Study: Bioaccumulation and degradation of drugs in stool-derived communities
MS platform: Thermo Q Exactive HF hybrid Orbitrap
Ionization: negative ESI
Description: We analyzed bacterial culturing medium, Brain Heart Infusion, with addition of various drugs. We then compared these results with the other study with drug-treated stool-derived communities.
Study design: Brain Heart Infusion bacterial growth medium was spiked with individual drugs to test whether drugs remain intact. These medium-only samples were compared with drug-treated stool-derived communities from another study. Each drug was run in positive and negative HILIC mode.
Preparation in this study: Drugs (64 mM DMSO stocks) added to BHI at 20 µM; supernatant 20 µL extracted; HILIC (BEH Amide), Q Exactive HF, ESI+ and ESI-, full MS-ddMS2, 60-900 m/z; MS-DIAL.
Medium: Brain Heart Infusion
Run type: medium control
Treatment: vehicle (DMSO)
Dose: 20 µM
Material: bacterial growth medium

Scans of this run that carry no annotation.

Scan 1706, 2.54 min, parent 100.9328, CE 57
80.9338 / 60
100.9327 / 1000

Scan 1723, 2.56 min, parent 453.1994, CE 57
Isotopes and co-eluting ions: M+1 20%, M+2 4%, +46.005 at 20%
101.8734 / 141
112.9848 / 1000
128.0348 / 352
180.9731 / 328
213.1281 / 141
248.9612 / 413
416.1159 / 159
453.1970 / 756

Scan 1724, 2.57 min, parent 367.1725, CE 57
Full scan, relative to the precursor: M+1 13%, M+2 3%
52.7669 / 67
54.8408 / 65
74.2015 / 77
187.1084 / 1000
353.8632 / 86

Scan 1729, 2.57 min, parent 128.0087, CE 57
53.2633 / 552
58.4576 / 469
58.7548 / 454
60.7310 / 579
69.3429 / 448
82.0288 / 1000
128.0056 / 638

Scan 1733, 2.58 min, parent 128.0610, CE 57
82.0289 / 1000
84.0446 / 624
102.8910 / 395
113.9503 / 481
128.0610 / 505

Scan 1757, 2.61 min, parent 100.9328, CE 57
65.0583 / 150
100.9327 / 1000

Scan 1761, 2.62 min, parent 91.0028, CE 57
64.3061 / 1000
69.7369 / 934

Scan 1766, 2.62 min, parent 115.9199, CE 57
81.0320 / 30
99.9250 / 641
115.9199 / 1000

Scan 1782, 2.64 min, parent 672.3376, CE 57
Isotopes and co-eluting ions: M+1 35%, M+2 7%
113.0715 / 327
180.1143 / 278
429.1357 / 248
672.3353 / 1000

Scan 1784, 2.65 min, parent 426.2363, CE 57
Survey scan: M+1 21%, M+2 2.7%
54.6999 / 74
62.4884 / 70
65.7375 / 68
97.7118 / 75
113.0711 / 145
134.7840 / 74
180.1133 / 192
222.7261 / 73
426.2373 / 1000

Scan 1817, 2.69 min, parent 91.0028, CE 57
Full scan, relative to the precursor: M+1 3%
61.9169 / 1000

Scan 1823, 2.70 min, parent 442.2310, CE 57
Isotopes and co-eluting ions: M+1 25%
113.0713 / 209
127.0518 / 94
180.1141 / 266
188.9432 / 93
343.1565 / 84
442.2299 / 1000

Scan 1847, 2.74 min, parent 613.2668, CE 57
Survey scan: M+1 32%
51.2330 / 835
53.3161 / 750
54.6009 / 730
60.7442 / 755
73.6190 / 783
90.5299 / 714
112.7439 / 841
118.4600 / 1000
144.3497 / 884
151.9194 / 763
210.5662 / 830
349.3476 / 783
356.1696 / 852

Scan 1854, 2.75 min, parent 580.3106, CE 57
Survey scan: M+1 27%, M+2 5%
167.2078 / 123
242.8162 / 127
264.9849 / 140
267.8847 / 129
535.9965 / 138
580.3099 / 1000

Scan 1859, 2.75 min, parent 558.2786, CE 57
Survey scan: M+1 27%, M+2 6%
126.0885 / 238
180.1030 / 287
332.2937 / 232
558.2794 / 1000

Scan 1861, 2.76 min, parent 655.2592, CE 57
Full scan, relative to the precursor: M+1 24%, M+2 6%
52.1061 / 163
62.6600 / 178
63.4916 / 166
73.2916 / 165
76.8410 / 163
89.6954 / 156
93.6042 / 177
127.0496 / 257
131.5010 / 197
655.2534 / 1000

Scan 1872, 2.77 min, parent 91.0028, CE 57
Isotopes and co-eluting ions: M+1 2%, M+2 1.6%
60.1391 / 967
62.7105 / 921
74.9791 / 1000
84.0140 / 940

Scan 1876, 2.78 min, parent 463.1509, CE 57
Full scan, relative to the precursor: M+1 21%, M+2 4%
68.0736 / 339
127.0496 / 259
178.0930 / 324
293.2064 / 325
347.1395 / 386
348.1245 / 381
463.1504 / 1000

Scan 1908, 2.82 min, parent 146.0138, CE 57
102.0552 / 1000
128.0345 / 374

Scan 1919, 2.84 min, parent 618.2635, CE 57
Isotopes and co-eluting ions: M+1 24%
80.9802 / 855
104.9449 / 951
311.3684 / 842
493.2411 / 1000
576.1623 / 976

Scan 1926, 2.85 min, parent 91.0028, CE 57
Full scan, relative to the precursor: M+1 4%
51.9316 / 749
56.9017 / 715
58.0289 / 780
60.0132 / 815
62.0619 / 739
63.0121 / 809
70.9524 / 1000
72.9987 / 964
75.0579 / 886
79.1030 / 812
88.9184 / 877
88.9253 / 861

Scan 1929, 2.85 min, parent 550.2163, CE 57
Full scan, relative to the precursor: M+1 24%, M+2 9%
54.9058 / 486
63.0359 / 564
99.0134 / 498
344.9037 / 506
550.2228 / 1000

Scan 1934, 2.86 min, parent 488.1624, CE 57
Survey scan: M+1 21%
74.8323 / 137
82.3135 / 151
146.0450 / 1000
163.1598 / 142
469.0955 / 168

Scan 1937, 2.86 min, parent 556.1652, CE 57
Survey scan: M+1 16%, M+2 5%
58.8754 / 543
75.8184 / 659
77.7877 / 477
78.9581 / 865
96.5727 / 580
133.7467 / 611
141.5945 / 537
163.6795 / 577
214.0484 / 1000

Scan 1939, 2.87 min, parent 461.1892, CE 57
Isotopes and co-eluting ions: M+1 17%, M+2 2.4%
50.3313 / 246
60.8580 / 225
68.1555 / 283
73.6134 / 231
118.4701 / 297
138.1697 / 252
180.1567 / 256
246.4986 / 277
461.1896 / 1000

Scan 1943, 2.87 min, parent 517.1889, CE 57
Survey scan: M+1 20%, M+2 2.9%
129.9336 / 171
131.0449 / 316
175.0712 / 1000
378.0592 / 214
399.0634 / 203
412.0503 / 172
460.7747 / 183

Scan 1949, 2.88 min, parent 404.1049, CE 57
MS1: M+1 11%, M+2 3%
61.9874 / 1000
62.9597 / 52
64.0774 / 45
123.1058 / 56
133.0815 / 49
304.2481 / 47

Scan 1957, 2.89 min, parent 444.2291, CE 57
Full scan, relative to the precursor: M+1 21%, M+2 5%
111.0217 / 188
198.1606 / 226
234.7398 / 173
242.1525 / 162
252.8567 / 158
290.2702 / 164
386.8777 / 193
392.8367 / 186
441.8970 / 161
444.2281 / 1000

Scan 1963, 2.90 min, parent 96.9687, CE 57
78.9582 / 1000
96.9687 / 119

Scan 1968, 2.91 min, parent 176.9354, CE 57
78.9582 / 1000
158.9248 / 150
176.9354 / 139

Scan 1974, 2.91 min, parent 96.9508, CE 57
78.9582 / 1000

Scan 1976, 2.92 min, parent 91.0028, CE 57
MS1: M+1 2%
59.4963 / 903
59.6359 / 821
63.6032 / 1000
76.7283 / 809

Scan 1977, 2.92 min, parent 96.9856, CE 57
78.9582 / 1000

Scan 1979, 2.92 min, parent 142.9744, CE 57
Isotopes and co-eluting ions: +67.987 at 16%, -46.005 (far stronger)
60.8230 / 964
67.1364 / 923
74.8270 / 1000
83.7658 / 999
85.8928 / 833
88.5086 / 895
133.2924 / 851

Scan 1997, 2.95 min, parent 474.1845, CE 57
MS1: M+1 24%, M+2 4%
71.8880 / 401
96.0087 / 448
106.9866 / 389
128.0340 / 623
191.1146 / 466
204.2306 / 458
393.1046 / 455
474.1865 / 1000

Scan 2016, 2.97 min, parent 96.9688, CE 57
78.9581 / 1000
96.9687 / 115

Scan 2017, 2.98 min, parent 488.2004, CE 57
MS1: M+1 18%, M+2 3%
71.8853 / 146
96.9580 / 147
112.0852 / 150
139.0873 / 243
144.1488 / 149
171.0766 / 190
261.7503 / 157
470.1858 / 188
488.2003 / 1000

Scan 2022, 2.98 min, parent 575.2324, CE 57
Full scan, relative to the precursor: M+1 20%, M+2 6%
226.2051 / 1000
246.7778 / 873
261.0106 / 805
309.3373 / 815
575.2285 / 939

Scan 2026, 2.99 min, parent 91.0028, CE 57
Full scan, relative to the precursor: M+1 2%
51.3415 / 936
73.4782 / 1000

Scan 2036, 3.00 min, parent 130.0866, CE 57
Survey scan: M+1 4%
115.0685 / 52
130.0865 / 1000
